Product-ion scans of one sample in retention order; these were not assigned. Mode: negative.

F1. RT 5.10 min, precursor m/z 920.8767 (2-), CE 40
#m/z, Height
127.0500, 19
127.0862, 12
128.0340, 73
129.0656, 19
142.0496, 17
143.0815, 16
154.0971, 14
156.1132, 13
160.0603, 10
166.0498, 10
171.0764, 18
184.0603, 16
189.0871, 16
199.1078, 9
202.0715, 41
216.1348, 22
225.0879, 11
228.1344, 14
230.0843, 12
238.1193, 42
260.1249, 29
282.1094, 51
300.1198, 19
304.1035, 9
327.1674, 12
371.1567, 66
389.1667, 28
405.1502, 19
548.2093, 49
660.2736, 88
661.2758, 16
831.3301, 16
858.3715, 11
902.3650, 31
903.3635, 10
920.8647, 100

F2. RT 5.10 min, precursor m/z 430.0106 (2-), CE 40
#m/z, Height
61.9120, 4
66.7387, 3
70.5022, 4
78.9578, 100
107.0211, 3
115.6714, 4
134.0467, 9
174.9525, 4
178.5324, 5
183.9506, 4
218.1463, 29
218.1733, 13
228.7731, 4
337.9862, 4
382.5508, 16
812.6754, 4

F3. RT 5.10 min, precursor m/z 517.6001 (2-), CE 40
#m/z, Height
78.9579, 93
87.2949, 17
96.9685, 19
110.0348, 75
111.0187, 100
113.3505, 14
128.0339, 24
134.0461, 41
160.0247, 29
211.0000, 18
303.4480, 36
368.0468, 17
438.0761, 47
451.0639, 63
451.5655, 20
505.1113, 16
596.9296, 18

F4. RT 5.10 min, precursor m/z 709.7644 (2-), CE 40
#m/z, Height
100.0386, 8
128.0335, 4
184.0605, 3
224.8407, 3
224.8623, 4
240.6874, 3
282.1082, 3
411.1471, 3
673.0582, 3
709.7631, 100
1130.3831, 3

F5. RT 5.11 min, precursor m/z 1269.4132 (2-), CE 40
#m/z, Height
177.0164, 7
186.0758, 31
198.0418, 6
214.0725, 8
219.2383, 52
221.0062, 11
278.5870, 7
280.0433, 69
303.4582, 7
543.0842, 14
831.4919, 7
887.2731, 18
898.2623, 9
909.2428, 9
1072.3357, 100
1072.8325, 49
1213.4385, 22
1213.9456, 17
1214.4436, 11
1235.4277, 34
1235.9260, 19
1250.8812, 17
1251.3868, 16
1251.8840, 14
1677.5355, 8
2301.7000, 10
2306.7461, 14
2307.7263, 10

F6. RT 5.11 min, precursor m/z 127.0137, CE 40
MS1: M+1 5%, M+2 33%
#m/z, Height
70.8929, 4
86.0235, 8
86.9998, 4
99.0077, 4
100.0393, 6
127.0135, 100

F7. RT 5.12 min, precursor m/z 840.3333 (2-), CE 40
#m/z, Height
123.2311, 2
124.0377, 2
127.0499, 3
128.0343, 23
128.0448, 3
143.0814, 2
145.0965, 2
171.0776, 2
174.4318, 2
189.0880, 2
202.0700, 5
220.0585, 11
299.0776, 5
395.0967, 3
417.8455, 2
493.0739, 2
548.2078, 2
831.3320, 5
831.8466, 3
840.3285, 100
1021.4038, 3
1295.7330, 2
1373.2550, 2
1618.8447, 2

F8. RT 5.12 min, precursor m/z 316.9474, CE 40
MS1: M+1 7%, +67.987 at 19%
#m/z, Height
91.9931, 8
112.9845, 100
117.0180, 9
169.0066, 9
180.9726, 12
224.1196, 9
288.1841, 10

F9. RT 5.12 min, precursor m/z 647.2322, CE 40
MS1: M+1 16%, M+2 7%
#m/z, Height
102.0548, 11
128.0343, 100
146.0449, 18
218.8304, 21
218.8572, 33
275.0858, 7
301.1048, 9
508.1656, 8
629.2182, 7
647.2315, 38

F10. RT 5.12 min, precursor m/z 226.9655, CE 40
#m/z, Height
63.8903, 14
86.9930, 15
92.9946, 36
130.9825, 73
133.0348, 14
137.0010, 46
142.9918, 46
158.9771, 94
162.9985, 100
163.0120, 17
180.9907, 59

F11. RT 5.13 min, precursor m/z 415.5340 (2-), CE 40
#m/z, Height
66.9234, 6
78.9578, 100
79.9841, 7
103.6093, 7
105.3843, 6
139.8845, 6
204.3400, 6
218.3210, 10
218.3465, 56
250.6057, 6
303.4616, 8
534.3563, 7

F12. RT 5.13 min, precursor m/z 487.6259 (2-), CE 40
#m/z, Height
78.9578, 100
85.9425, 15
89.1540, 15
92.7658, 15
150.0401, 16
158.9240, 27
204.0516, 71
303.4326, 20
303.4648, 27
402.9964, 20
516.5788, 19
566.9952, 18
695.6236, 33
756.1788, 17
897.8154, 16

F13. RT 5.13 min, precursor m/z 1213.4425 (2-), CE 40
#m/z, Height
186.0762, 1
198.0401, 3
214.0715, 19
215.0745, 1
216.0505, 5
234.0606, 1
256.0825, 1
258.0615, 1
300.0719, 3
303.3456, 1
303.4712, 1
318.0822, 1
1020.3702, 1
1020.8732, 1
1113.9183, 2
1114.4137, 2
1114.9098, 1
1119.8959, 1
1120.3923, 1
1176.4443, 1
1176.9309, 1
1204.4374, 2
1204.9333, 2
1205.4358, 1
1213.4274, 100

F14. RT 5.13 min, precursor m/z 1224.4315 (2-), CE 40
#m/z, Height
177.0159, 2
186.0759, 1
196.0219, 1
198.0398, 2
214.0713, 11
215.0747, 1
216.0507, 3
220.9159, 1
221.0059, 3
258.0614, 1
280.0435, 9
281.0473, 1
298.0540, 1
300.0718, 2
306.0934, 1
306.2186, 1
449.1766, 2
545.1595, 1
628.1938, 1
670.2073, 2
688.2181, 6
689.2228, 2
887.2654, 2
888.2627, 1
1080.3689, 1
1080.8666, 1
1124.9053, 1
1125.4089, 1
1130.8917, 3
1131.3873, 3
1131.8763, 1
1202.4557, 1
1215.4298, 2
1215.9221, 3
1216.4115, 1
1224.4296, 100

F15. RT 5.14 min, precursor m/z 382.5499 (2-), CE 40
#m/z, Height
54.1471, 4
71.0127, 5
73.5436, 4
78.9578, 75
81.8494, 4
84.3841, 4
96.9684, 7
113.2475, 5
115.0023, 8
125.1910, 4
134.0461, 100
158.9249, 4
162.0773, 4
177.3316, 4
206.0681, 26
219.0039, 18
219.0305, 16
315.0219, 4
318.7829, 5
339.0747, 6
382.5508, 12
411.9422, 5
442.9128, 5
686.1426, 6

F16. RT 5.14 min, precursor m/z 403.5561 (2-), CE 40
#m/z, Height
78.9579, 100
96.9684, 7
134.0461, 35
158.9244, 9
211.0009, 4
267.2335, 3
272.9576, 3
336.0273, 5
339.0781, 5
382.5496, 7
403.5554, 14
728.1556, 7

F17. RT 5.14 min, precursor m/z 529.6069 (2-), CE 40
#m/z, Height
78.9579, 100
96.9684, 24
100.0029, 89
100.0396, 5
111.0187, 71
127.0499, 3
134.0462, 71
144.0291, 74
148.0620, 40
158.9247, 3
160.0253, 6
174.9788, 3
192.9915, 3
211.0008, 34
217.0484, 4
217.0841, 3
221.3062, 14
272.9582, 3
293.1019, 12
324.0512, 4
328.0453, 5
346.0568, 14
371.0956, 3
419.0512, 6
450.0808, 12
450.5893, 4
463.0712, 14
463.1363, 3
479.4854, 4
529.6125, 5
609.1613, 8
766.1299, 4
886.4910, 3
915.1882, 43
916.1882, 6

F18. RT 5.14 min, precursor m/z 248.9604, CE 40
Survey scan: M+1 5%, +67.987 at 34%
#m/z, Height
101.0196, 7
112.9844, 100
116.9945, 4
135.0298, 3
145.0093, 6
160.9839, 3
164.9946, 4
180.9717, 4
185.0224, 4

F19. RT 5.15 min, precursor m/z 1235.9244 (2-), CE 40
#m/z, Height
177.0159, 3
186.0754, 1
198.0403, 2
202.9945, 1
214.0715, 6
216.0502, 2
220.9099, 3
221.0059, 3
258.0619, 1
280.0438, 18
281.0466, 1
300.0728, 1
302.0252, 1
308.8471, 1
308.9712, 1
376.0231, 1
418.0419, 1
449.1739, 1
466.7051, 1
543.0838, 5
561.0947, 1
625.6680, 1
670.2098, 1
671.2102, 1
688.2222, 3
689.2294, 2
887.2662, 3
1039.8442, 1
1061.3447, 2
1082.3738, 1
1091.3499, 3
1091.8561, 3
1141.8745, 4
1142.3668, 4
1235.9244, 100
2301.1455, 2

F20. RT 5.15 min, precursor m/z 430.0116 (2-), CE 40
#m/z, Height
78.9579, 100
134.0464, 4
230.8550, 3
781.0593, 5

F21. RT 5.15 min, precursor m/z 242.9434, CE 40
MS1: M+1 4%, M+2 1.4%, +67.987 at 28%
#m/z, Height
118.9650, 20
128.9964, 6
146.9602, 88
174.9554, 100

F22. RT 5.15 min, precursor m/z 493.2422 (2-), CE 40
#m/z, Height
78.9579, 16
84.9131, 8
96.9688, 7
111.0190, 25
116.0703, 20
116.9738, 9
136.0504, 14
153.0774, 8
165.0772, 17
179.0820, 20
192.0888, 8
221.9004, 28
271.1188, 12
316.1408, 68
346.1725, 9
493.2413, 100
622.3214, 11
652.3340, 33

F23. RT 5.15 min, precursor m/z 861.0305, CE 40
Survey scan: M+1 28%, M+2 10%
#m/z, Height
66.9625, 11
78.9577, 42
104.9425, 9
133.8653, 9
134.0464, 20
158.9246, 15
214.8600, 18
224.8385, 18
224.8595, 19
230.8542, 24
292.8109, 45
309.8127, 21
310.8214, 76
324.8007, 100
473.2794, 12
643.9727, 13
819.0289, 15
843.0090, 28
861.0363, 33

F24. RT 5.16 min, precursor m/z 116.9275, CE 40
#m/z, Height
73.0282, 2
99.9246, 17
100.9247, 2
116.9277, 100

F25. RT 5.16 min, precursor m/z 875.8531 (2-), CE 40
#m/z, Height
124.0387, 2
125.0705, 1
127.0493, 2
128.0341, 9
129.0650, 2
135.8321, 1
136.0384, 1
141.4547, 1
142.0498, 1
166.0488, 2
171.0754, 2
180.1139, 1
184.0581, 2
202.0705, 4
210.1236, 1
220.5481, 3
220.5738, 2
225.9207, 1
238.1172, 1
242.1787, 1
282.1092, 1
300.1148, 1
304.1015, 2
308.0651, 1
371.1557, 1
405.1473, 2
439.4923, 1
548.2062, 3
554.7600, 1
660.2645, 4
751.4890, 1
866.9417, 2
875.8447, 100
1324.7650, 1

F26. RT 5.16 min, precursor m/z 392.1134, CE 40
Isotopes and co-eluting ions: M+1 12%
#m/z, Height
55.9526, 20
78.9579, 26
92.9600, 21
128.0339, 62
136.9125, 22
241.0647, 78
277.1193, 23
305.0847, 34
330.1140, 32
353.7065, 23
374.1001, 23
392.1140, 100

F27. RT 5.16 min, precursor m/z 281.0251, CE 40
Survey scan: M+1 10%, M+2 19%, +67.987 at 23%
#m/z, Height
62.9628, 31
79.1100, 8
87.0354, 8
89.0098, 8
118.9888, 37
128.9946, 11
137.0025, 9
147.0203, 11
150.0411, 15
157.0093, 10
175.0157, 100
216.9220, 22
221.1223, 45
234.9315, 21

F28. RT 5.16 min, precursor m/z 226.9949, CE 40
#m/z, Height
56.9477, 9
92.9947, 39
102.9876, 10
108.8698, 10
114.9876, 21
130.9826, 67
137.0007, 16
142.9924, 45
158.9772, 76
161.0527, 10
162.9983, 100
180.9913, 33
190.0108, 9
219.7652, 54
226.9976, 53

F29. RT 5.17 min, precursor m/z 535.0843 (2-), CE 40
#m/z, Height
78.9578, 100
81.8949, 7
83.8851, 6
99.3817, 7
103.5403, 7
143.0455, 9
158.9248, 11
173.8213, 8
221.2403, 21
353.5604, 7
408.0154, 11
415.8625, 7
518.2716, 7
535.0869, 26
691.7008, 8
931.9966, 8

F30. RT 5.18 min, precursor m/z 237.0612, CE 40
#m/z, Height
68.8969, 17
69.9507, 16
87.9239, 21
96.9588, 23
103.9190, 26
104.9945, 55
113.0226, 21
132.9892, 78
152.9962, 100
173.0020, 52
179.0331, 21
180.0348, 20
220.2393, 42
220.2661, 72

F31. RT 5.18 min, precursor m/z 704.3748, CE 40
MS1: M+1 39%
#m/z, Height
83.8673, 20
93.0989, 20
128.0338, 21
185.0922, 81
220.8965, 49
220.9223, 77
265.1959, 22
625.0206, 25
704.3791, 100

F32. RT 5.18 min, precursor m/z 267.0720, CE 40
#m/z, Height
54.9700, 5
66.0337, 100
87.0074, 9
94.9926, 6
96.9587, 17
99.0039, 6
111.8804, 4
114.9988, 7
116.9942, 9
119.0099, 14
135.0056, 5
135.0296, 7
142.9933, 9
163.0002, 18
179.0333, 11
181.0968, 6
182.9853, 4
183.0054, 14
201.8138, 4
202.9943, 6
203.0149, 7
223.1196, 35

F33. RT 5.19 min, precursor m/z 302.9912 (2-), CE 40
#m/z, Height
61.3069, 14
68.0608, 13
83.8031, 13
102.2629, 12
106.7138, 12
118.9891, 18
128.7617, 12
128.9957, 22
146.5058, 13
175.0000, 15
175.0152, 65
186.9961, 14
196.9976, 28
218.1642, 100
218.1912, 55
225.0283, 20
252.6619, 13
416.4321, 15

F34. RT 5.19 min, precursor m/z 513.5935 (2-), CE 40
#m/z, Height
74.4937, 14
78.9579, 100
96.9684, 36
98.1617, 15
111.0186, 26
118.2562, 16
134.0460, 100
210.6873, 14
217.0844, 28
244.7722, 15
261.0744, 42
303.4507, 26
318.1295, 17
415.1253, 18
443.0986, 17
504.2175, 20
541.9785, 18
549.1925, 17
694.8210, 25
735.1915, 17

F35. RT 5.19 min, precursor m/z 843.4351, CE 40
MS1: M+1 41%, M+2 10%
#m/z, Height
78.9579, 50
88.0390, 23
96.0077, 20
96.9684, 39
159.9663, 21
194.1211, 19
496.0972, 24
694.6122, 31
739.3628, 21
825.4288, 28
843.4412, 100

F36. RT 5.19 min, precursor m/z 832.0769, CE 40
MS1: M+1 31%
#m/z, Height
78.9580, 48
103.9631, 17
223.1995, 51
260.0637, 16
280.8599, 37
334.9081, 16
404.3340, 15
511.9469, 17
578.3799, 16
582.9900, 18
755.5070, 17
777.5598, 16
832.0822, 100

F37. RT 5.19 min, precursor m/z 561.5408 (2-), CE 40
#m/z, Height
78.9578, 100
103.1018, 7
113.0348, 7
128.0343, 7
171.6574, 8
217.5823, 7
217.8867, 6
217.9411, 11
224.8556, 11
226.0816, 8
229.0450, 7
232.0299, 8
542.8533, 9
561.5449, 20
811.9548, 9
819.0136, 10

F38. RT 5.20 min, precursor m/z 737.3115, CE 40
#m/z, Height
78.9579, 77
96.0076, 45
127.0505, 39
128.0338, 38
145.0601, 74
155.0823, 30
694.6035, 50
720.3004, 37
737.3174, 100

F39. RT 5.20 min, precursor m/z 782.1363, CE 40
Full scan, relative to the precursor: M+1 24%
#m/z, Height
78.9578, 100
96.9682, 33
107.9257, 6
134.0463, 9
158.9244, 21
192.9903, 10
230.8526, 7
241.0723, 14
334.1529, 8
337.0902, 16
346.0559, 11
426.0238, 13
435.0719, 14
782.1248, 9

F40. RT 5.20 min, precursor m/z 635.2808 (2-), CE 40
#m/z, Height
95.0238, 2
96.0078, 6
98.0237, 2
99.0187, 3
125.0343, 2
127.0501, 8
128.0341, 5
130.0611, 2
140.0818, 2
145.0607, 14
155.0816, 2
165.1018, 2
184.0721, 4
187.1188, 3
191.0811, 2
201.0986, 3
218.4168, 2
223.1180, 2
242.0936, 3
260.1041, 4
293.1609, 2
357.2007, 2
363.1277, 2
381.1418, 10
411.1519, 10
440.1925, 2
596.2946, 2
611.2688, 3
611.7631, 2
620.2745, 10
620.7764, 5
626.2736, 10
626.7738, 6
635.2789, 100
781.3781, 2
841.3943, 4

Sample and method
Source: Edwardsiella tarda
Mass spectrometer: Agilent 6470A
Preparation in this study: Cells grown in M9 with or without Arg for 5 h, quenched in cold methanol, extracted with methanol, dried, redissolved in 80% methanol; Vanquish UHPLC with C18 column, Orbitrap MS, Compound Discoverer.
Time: 5 h
Treatment: exogenous L-arginine
Material: Bacterial cells
Medium: M9 minimal medium
Strain: ATCC 15947
Dataset: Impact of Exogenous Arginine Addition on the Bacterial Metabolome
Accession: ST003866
